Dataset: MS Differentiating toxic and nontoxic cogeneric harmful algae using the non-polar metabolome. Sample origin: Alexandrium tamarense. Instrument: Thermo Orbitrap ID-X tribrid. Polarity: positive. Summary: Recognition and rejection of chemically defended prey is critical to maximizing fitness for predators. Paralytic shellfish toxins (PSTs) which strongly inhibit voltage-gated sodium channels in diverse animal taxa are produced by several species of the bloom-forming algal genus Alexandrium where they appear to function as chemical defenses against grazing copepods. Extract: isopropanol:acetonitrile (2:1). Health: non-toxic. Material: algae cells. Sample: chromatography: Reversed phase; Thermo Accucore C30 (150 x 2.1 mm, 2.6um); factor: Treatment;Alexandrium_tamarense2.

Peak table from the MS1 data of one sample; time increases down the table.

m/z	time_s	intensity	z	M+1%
890.781	453	3.3e6	1	73
878.723	453	3.2e6	1	51
928.739	453	2.8e6	1	61
905.535	453	1.7e6	1	51
934.843	453	1.7e6	1	65
964.824	453	1.3e6	-	-
960.859	453	1.3e6	1	42
1228.969	453	1.0e6	1	83
922.786	453	9.3e5	1	55
1791.443	453	8.5e5	1	121
1841.460	453	8.4e5	1	95
914.781	453	7.8e5	1	61
845.721	453	7.2e5	-	-
948.859	453	7.1e5	-	-
974.875	453	6.9e5	1	51
1026.848	453	2.6e6	-	-
1765.428	453	1.2e6	1	142
819.725	453	8.8e5	-	-
971.789	453	8.7e5	-	-
1290.405	453	6.8e5	1	72
864.765	454	3.6e6	1	70
1689.397	454	1.2e6	1	117
840.765	454	9.3e5	1	62
981.774	454	9.2e5	-	-
980.770	454	8.7e5	-	-
1044.801	454	8.3e5	-	-
1815.444	454	8.0e5	1	140
1694.353	454	7.3e5	1	104
1451.402	454	7.3e5	-	-
1639.381	454	6.6e5	1	109
846.754	454	1.1e6	1	41
1452.403	454	1.1e6	1	116
930.755	454	8.2e5	-	-
849.737	454	7.6e5	-	-
1739.413	454	7.3e5	1	140
904.739	455	2.1e6	1	90
1613.366	455	1.2e6	1	109
945.775	455	7.1e5	-	-
848.734	455	6.7e5	-	-
818.724	455	3.3e6	1	50
1094.817	455	3.0e6	1	79
884.770	455	2.3e6	1	78
898.786	455	1.6e6	1	72
954.755	455	1.5e6	1	65
898.750	455	1.1e6	1	62
772.661	455	6.9e5	1	57
1618.322	455	6.7e5	1	144
812.734	456	2.7e6	1	39
802.692	456	2.0e6	1	53
869.743	456	1.8e6	-	-
828.708	456	1.6e6	1	46
819.648	456	1.5e6	1	41
838.752	456	1.3e6	1	75
752.677	456	1.1e6	1	60
1558.109	456	9.3e5	1	81
866.781	457	1.9e6	1	48
868.739	457	1.8e6	-	-
1407.138	457	1.7e6	1	107
726.661	457	1.4e6	1	54
871.737	457	7.5e5	1	49
1520.093	457	1.9e6	1	91
995.789	457	1.0e6	-	-
900.744	458	1.4e6	1	63
736.718	458	4.0e6	1	48
1459.169	458	2.8e6	1	85
823.823	458	2.5e6	1	66
1767.444	458	9.8e5	1	140
1038.849	459	3.5e6	1	66
1052.864	459	2.1e6	1	77
837.839	459	2.0e6	1	62
920.771	459	1.8e6	1	90
948.802	459	9.2e5	-	-
1817.460	459	9.0e5	1	155
1026.849	459	4.8e6	1	76
1489.216	459	3.0e6	1	96
1455.033	459	2.4e6	1	97
973.725	459	2.3e6	1	74
1515.232	459	1.4e6	1	111
996.802	459	1.3e6	-	-
1496.093	460	3.6e6	1	100
1070.817	460	3.0e6	1	73
910.807	460	7.6e5	1	63
1020.802	460	7.2e5	-	-
1458.077	460	3.6e6	1	92
778.692	460	1.5e6	1	50
772.649	460	1.2e6	1	55
1120.833	460	7.5e5	1	78
971.791	460	6.7e5	-	-
1498.410	461	3.6e6	1	140
1484.093	461	2.6e6	1	98
854.724	461	1.4e6	-	-
821.663	462	4.1e6	1	59
847.679	462	3.1e6	1	58
845.733	462	2.0e6	1	15
1402.072	462	7.7e5	1	108
1572.124	462	4.6e6	1	118
926.817	462	4.2e6	1	64
890.781	462	1.7e6	1	62
788.750	462	1.1e6	1	51
875.854	462	8.5e5	1	52
